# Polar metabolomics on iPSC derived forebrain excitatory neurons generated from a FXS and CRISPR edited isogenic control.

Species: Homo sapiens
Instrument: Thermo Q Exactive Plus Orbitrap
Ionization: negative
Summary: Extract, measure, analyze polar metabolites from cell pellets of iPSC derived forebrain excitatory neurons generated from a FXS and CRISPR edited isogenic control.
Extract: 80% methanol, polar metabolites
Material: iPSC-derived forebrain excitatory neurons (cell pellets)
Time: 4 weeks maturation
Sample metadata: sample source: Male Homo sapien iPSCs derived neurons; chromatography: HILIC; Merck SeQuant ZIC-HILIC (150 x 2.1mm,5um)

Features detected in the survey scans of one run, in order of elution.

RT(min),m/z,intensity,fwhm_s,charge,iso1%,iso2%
4.59,171.030,5.4e4,16,-,-,-
4.59,175.025,4.6e4,9,-,-,-
4.59,93.019,4.5e4,17,-,-,-
4.59,158.081,3.4e4,9,-,-,-
4.60,437.214,5.8e4,16,1,18,-
4.62,185.046,1.3e5,179,-,-,-
4.62,187.073,1.0e5,178,-,-,-
4.62,219.088,9.7e4,56,-,-,-
4.62,84.019,9.5e4,36,-,-,-
4.62,109.003,7.8e4,12,-,-,-
4.62,84.044,6.1e4,29,-,-,-
4.62,112.003,5.7e4,19,-,-,-
4.62,155.045,5.5e4,35,-,-,-
4.62,127.014,4.3e4,12,-,-,-
4.62,93.027,4.2e4,9,-,-,-
4.62,86.939,4.1e4,16,-,-,-
4.62,103.029,3.4e4,6,-,-,-
4.62,303.081,5.9e4,19,-,-,-
4.64,88.039,1.4e5,33,-,-,-
4.64,141.066,8.8e4,132,-,-,-
4.64,100.003,8.0e4,96,-,-,-
4.64,187.098,7.2e4,74,-,-,-
4.64,186.041,6.7e4,49,-,-,-
4.64,214.109,6.6e4,36,-,-,-
4.64,139.061,6.1e4,46,-,-,-
4.64,194.056,5.6e4,38,-,-,-
4.64,204.052,5.4e4,12,-,-,-
4.64,125.071,5.1e4,10,-,-,-
4.64,109.051,5.1e4,6,-,-,-
4.64,126.055,4.7e4,14,-,-,-
4.64,228.100,3.6e4,4,-,-,-
4.64,205.092,3.5e4,7,-,-,-
4.64,96.976,3.4e4,6,-,-,-
4.64,254.080,3.3e4,4,-,-,-
4.67,243.081,7.2e4,16,-,-,-
4.69,190.081,5.1e4,19,-,-,-
4.72,215.105,6.1e4,39,-,-,-
4.72,197.046,3.9e4,6,-,-,-
4.72,227.057,3.4e4,4,-,-,-
4.72,468.129,3.6e4,6,-,-,-
4.74,163.112,5.6e4,19,-,-,-
4.74,71.012,4.4e4,12,-,-,-
4.79,148.070,5.7e4,84,-,-,-
4.79,199.098,5.6e4,97,-,-,-
4.79,168.041,4.9e4,27,-,-,-
4.79,151.014,3.9e4,6,-,-,-
4.79,228.100,3.7e4,4,-,-,-
4.79,162.041,3.5e4,7,-,-,-
4.81,106.044,8.9e4,7,-,-,-
4.81,215.068,8.0e4,25,-,-,-
4.81,112.050,8.0e4,71,-,-,-
4.81,164.065,7.9e4,58,-,-,-
4.81,137.054,6.7e4,29,-,-,-
4.81,206.068,5.9e4,23,-,-,-
4.81,185.057,4.8e4,6,-,-,-
4.81,179.093,4.6e4,7,-,-,-
4.81,124.059,4.5e4,9,-,-,-
4.84,130.050,1.1e5,23,-,-,-
4.84,182.012,6.8e4,33,-,-,-
4.86,181.050,1.9e5,17,-,-,-
4.86,239.140,1.9e5,165,-,-,-
4.86,135.970,1.1e5,162,-,-,-
4.86,167.107,6.5e4,36,-,-,-
4.86,151.039,5.7e4,49,-,-,-
4.86,416.098,5.5e4,31,-,-,-
4.88,166.017,9.9e4,25,-,-,-
4.88,126.030,6.8e4,6,-,-,-
4.88,210.088,5.4e4,22,-,-,-
4.88,109.003,5.3e4,7,-,-,-
4.88,190.081,5.1e4,14,-,-,-
4.88,175.025,4.1e4,6,-,-,-
4.88,221.068,4.0e4,7,-,-,-
4.88,204.052,3.8e4,7,-,-,-
4.88,136.039,3.7e4,16,-,-,-
4.91,103.029,3.6e4,9,-,-,-
4.93,129.018,1.4e5,111,-,-,-
4.93,457.097,5.3e4,16,-,-,-
4.93,163.039,4.4e4,9,-,-,-
4.93,133.991,4.3e4,9,-,-,-
4.93,100.998,4.1e4,6,-,-,-
4.93,120.032,3.7e4,17,-,-,-
4.93,578.187,3.6e4,13,-,-,-
4.93,343.073,3.5e4,20,-,-,-
4.93,457.271,3.5e4,19,1,21,-
4.94,353.115,5.1e4,17,-,-,-
4.96,170.996,2.1e5,36,-,-,-
4.96,139.006,6.0e4,22,-,-,-
4.96,178.073,6.0e4,49,-,-,-
4.96,538.194,5.4e4,11,1,32,-
4.96,271.131,3.9e4,6,-,-,-
4.96,269.104,3.1e4,19,-,-,-
4.96,408.142,3.3e4,13,1,16,-
4.98,204.064,2.1e5,17,-,-,-
4.98,180.066,1.7e5,16,-,-,-
4.98,192.066,1.1e5,26,-,-,-
4.98,391.126,9.3e4,12,-,-,-
4.98,140.071,6.8e4,32,-,-,-
4.98,215.057,6.4e4,58,-,-,-
4.98,216.052,6.3e4,16,-,-,-
4.98,141.020,6.1e4,9,-,-,-
